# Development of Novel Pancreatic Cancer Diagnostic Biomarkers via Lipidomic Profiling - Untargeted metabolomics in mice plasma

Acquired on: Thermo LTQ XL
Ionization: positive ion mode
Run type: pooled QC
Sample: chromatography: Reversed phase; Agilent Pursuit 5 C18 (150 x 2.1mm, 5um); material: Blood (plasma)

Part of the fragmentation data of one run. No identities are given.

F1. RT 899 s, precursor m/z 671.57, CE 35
SMALL PEAKS (<5%): 388.35	537.81	535.16	602.74	625.70	405.47	639.69
MID-SIZE PEAKS (5-30%): 536.62	415.34	387.34	431.41	413.35	403.37	393.44	416.43	281.27	304.26	298.32	326.40	327.32	299.36	369.37	578.84
BIG PEAKS (>30%): 303.25	430.47	401.37	429.46	402.37

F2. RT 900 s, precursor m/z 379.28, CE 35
MID-SIZE PEAKS (5-30%): 335.20	313.25	348.45	345.40	223.21	338.58	312.58	251.21	279.32	245.07	265.21	324.39	237.20	350.38	320.23	209.11	307.22	292.12	311.16	323.37	278.41	336.38	293.35
BIG PEAKS (>30%): 363.38	349.35	362.41	321.34	339.35

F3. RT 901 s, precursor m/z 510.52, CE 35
SMALL PEAKS (<5%): 301.14
MID-SIZE PEAKS (5-30%): 465.64	254.25	493.56	230.97	477.44
BIG PEAKS (>30%): 464.63	492.63

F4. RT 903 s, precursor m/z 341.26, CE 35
SMALL PEAKS (<5%): 239.25	324.38	282.16	305.23	222.15	253.22	267.23	296.73	285.22	279.56	266.34	235.10	326.11	321.75	326.83	179.14
MID-SIZE PEAKS (5-30%): 299.12	323.30	322.46	273.22	309.25	308.36	294.97	304.41
BIG PEAKS (>30%): 283.35	281.14

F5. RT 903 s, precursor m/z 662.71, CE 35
SMALL PEAKS (<5%): 525.52	595.17
MID-SIZE PEAKS (5-30%): 551.31	607.61	643.65	644.75	495.24	629.88	606.95	285.38
BIG PEAKS (>30%): 284.31	256.23

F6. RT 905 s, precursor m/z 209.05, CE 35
SMALL PEAKS (<5%): 194.96
MID-SIZE PEAKS (5-30%): 148.80	166.90	191.07	134.82
BIG PEAKS (>30%): 116.80

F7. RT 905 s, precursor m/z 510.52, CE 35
SMALL PEAKS (<5%): 491.99	493.62	231.04	301.12
MID-SIZE PEAKS (5-30%): 465.62	254.30
BIG PEAKS (>30%): 464.66	492.66

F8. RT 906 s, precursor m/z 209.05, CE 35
SMALL PEAKS (<5%): 148.32	194.95
MID-SIZE PEAKS (5-30%): 148.93	166.80	190.88	134.80
BIG PEAKS (>30%): 116.75

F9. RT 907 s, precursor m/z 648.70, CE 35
SMALL PEAKS (<5%): 629.70
BIG PEAKS (>30%): 284.30

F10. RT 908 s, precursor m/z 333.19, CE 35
MID-SIZE PEAKS (5-30%): 289.38	314.37	265.10	257.11	240.21	258.09	254.96	273.98	287.06	302.26	300.38	305.10	231.07	243.10	316.34	272.15	217.04	292.21	290.39	151.10	286.42	193.03	288.74
BIG PEAKS (>30%): 275.06	301.18	291.14	273.16	315.31

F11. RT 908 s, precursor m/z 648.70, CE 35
SMALL PEAKS (<5%): 629.68
BIG PEAKS (>30%): 284.27

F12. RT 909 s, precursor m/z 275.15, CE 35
SMALL PEAKS (<5%): 206.23	219.14	173.07	213.22	275.01	184.26	199.26	162.96	201.01
MID-SIZE PEAKS (5-30%): 190.82	231.24	106.96	217.07	134.94	215.02	258.05	230.47	233.11	229.24	244.09	232.25	122.81	216.25	149.00
BIG PEAKS (>30%): 243.09	256.12	257.14	206.98

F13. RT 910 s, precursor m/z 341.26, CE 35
SMALL PEAKS (<5%): 266.43	324.29	308.29	204.93	296.42	304.07	305.26	310.28	241.00
MID-SIZE PEAKS (5-30%): 322.38	272.99	281.38	323.31	309.23	280.69	253.22	295.17	239.16	300.87	298.38
BIG PEAKS (>30%): 283.25	299.22

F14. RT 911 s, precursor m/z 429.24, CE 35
SMALL PEAKS (<5%): 301.15	317.26	411.23	369.27	361.19	267.33	294.34
MID-SIZE PEAKS (5-30%): 266.29	327.38
BIG PEAKS (>30%): 326.30

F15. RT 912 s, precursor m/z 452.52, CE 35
MID-SIZE PEAKS (5-30%): 393.41	421.37	434.52	391.35	385.34	363.38	420.37	435.38	229.20	407.25	409.41	392.58	405.46	383.27	257.36	254.36	351.31	335.30	349.57	337.04	365.47	377.32	379.36	410.72
BIG PEAKS (>30%): 256.27	228.22	419.42	433.38

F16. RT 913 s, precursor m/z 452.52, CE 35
MID-SIZE PEAKS (5-30%): 434.61	385.35	421.47	257.27	229.38	393.36	409.39	383.17	435.41	391.15	363.33	420.45	405.33	407.31	384.54	392.45	379.28	317.33	377.31	349.42	361.47	337.15	321.34	254.32
BIG PEAKS (>30%): 256.25	228.30	419.44	433.45

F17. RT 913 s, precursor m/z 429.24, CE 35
SMALL PEAKS (<5%): 301.29	361.21	370.53	267.38	397.33
MID-SIZE PEAKS (5-30%): 266.32	327.40	369.33	317.10	411.35
BIG PEAKS (>30%): 326.36

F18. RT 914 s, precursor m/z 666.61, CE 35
SMALL PEAKS (<5%): 562.73	507.78	496.98	597.74
MID-SIZE PEAKS (5-30%): 511.69	553.41	401.36	493.68	384.40	495.79	510.59	607.75	597.06	492.72	608.56	635.47	494.82	512.73	282.38	633.80	631.37	465.75	598.51
BIG PEAKS (>30%): 647.69	369.39	648.77	609.49	538.69

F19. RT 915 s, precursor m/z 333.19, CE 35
MID-SIZE PEAKS (5-30%): 257.15	265.16	290.38	258.13	314.23	271.31	270.29	231.04	287.23	261.28	245.30	302.32	274.33	240.33	297.01	286.59	272.37	255.07	276.14	285.55	316.24	193.18
BIG PEAKS (>30%): 301.11	275.21	315.18	291.09	273.14	289.16

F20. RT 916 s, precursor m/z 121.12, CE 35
MID-SIZE PEAKS (5-30%): 92.78
BIG PEAKS (>30%): 60.81	102.91	78.82

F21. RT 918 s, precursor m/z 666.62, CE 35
SMALL PEAKS (<5%): 512.80	528.75
MID-SIZE PEAKS (5-30%): 538.76	553.44	493.74	492.66	384.43	510.68	495.71	597.22	552.42	529.52	635.69	401.48	649.87	494.78	607.59	621.80	608.44	599.05	633.58	442.48	562.73
BIG PEAKS (>30%): 647.71	369.46	648.76	609.41	511.73

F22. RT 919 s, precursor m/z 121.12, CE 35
SMALL PEAKS (<5%): 92.87	62.80
BIG PEAKS (>30%): 60.86	102.90	78.77

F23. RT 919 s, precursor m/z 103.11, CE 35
SMALL PEAKS (<5%): 86.50
MID-SIZE PEAKS (5-30%): 84.81	73.76
BIG PEAKS (>30%): 59.97	60.87	58.91

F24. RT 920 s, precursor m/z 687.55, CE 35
SMALL PEAKS (<5%): 552.83	593.86	643.72	619.31	328.42	318.28	312.27
MID-SIZE PEAKS (5-30%): 667.79	401.38	669.67	429.37	592.74	404.47	317.26	432.41	655.86	319.29
BIG PEAKS (>30%): 431.40	403.38	430.40	402.38	550.76	668.61	551.79

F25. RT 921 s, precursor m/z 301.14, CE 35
SMALL PEAKS (<5%): 232.99
MID-SIZE PEAKS (5-30%): 171.02	246.01	255.02	283.24
BIG PEAKS (>30%): 245.06

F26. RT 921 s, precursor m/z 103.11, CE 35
SMALL PEAKS (<5%): 73.84	56.66	74.93
MID-SIZE PEAKS (5-30%): 59.03	70.99
BIG PEAKS (>30%): 59.97	60.88

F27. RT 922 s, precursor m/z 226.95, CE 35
SMALL PEAKS (<5%): 209.07
MID-SIZE PEAKS (5-30%): 90.83
BIG PEAKS (>30%): 158.85

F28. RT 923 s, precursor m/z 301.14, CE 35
SMALL PEAKS (<5%): 241.20	255.07	232.98
MID-SIZE PEAKS (5-30%): 170.99	246.11	283.19
BIG PEAKS (>30%): 245.07

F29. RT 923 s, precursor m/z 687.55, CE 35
SMALL PEAKS (<5%): 613.73	618.16	654.97	627.66	300.40	641.80	619.28
MID-SIZE PEAKS (5-30%): 401.32	429.42	667.58	592.64	669.72	432.54	404.41	319.34	593.76	317.23	552.81	655.87	318.28	312.14
BIG PEAKS (>30%): 431.38	668.61	403.39	550.69	430.44	402.39	551.71

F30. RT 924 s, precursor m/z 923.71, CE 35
SMALL PEAKS (<5%): 637.70	641.58	598.60
MID-SIZE PEAKS (5-30%): 620.57	646.60	597.60	622.73	599.55	337.28
BIG PEAKS (>30%): 643.52	619.60	645.58	644.62	621.57
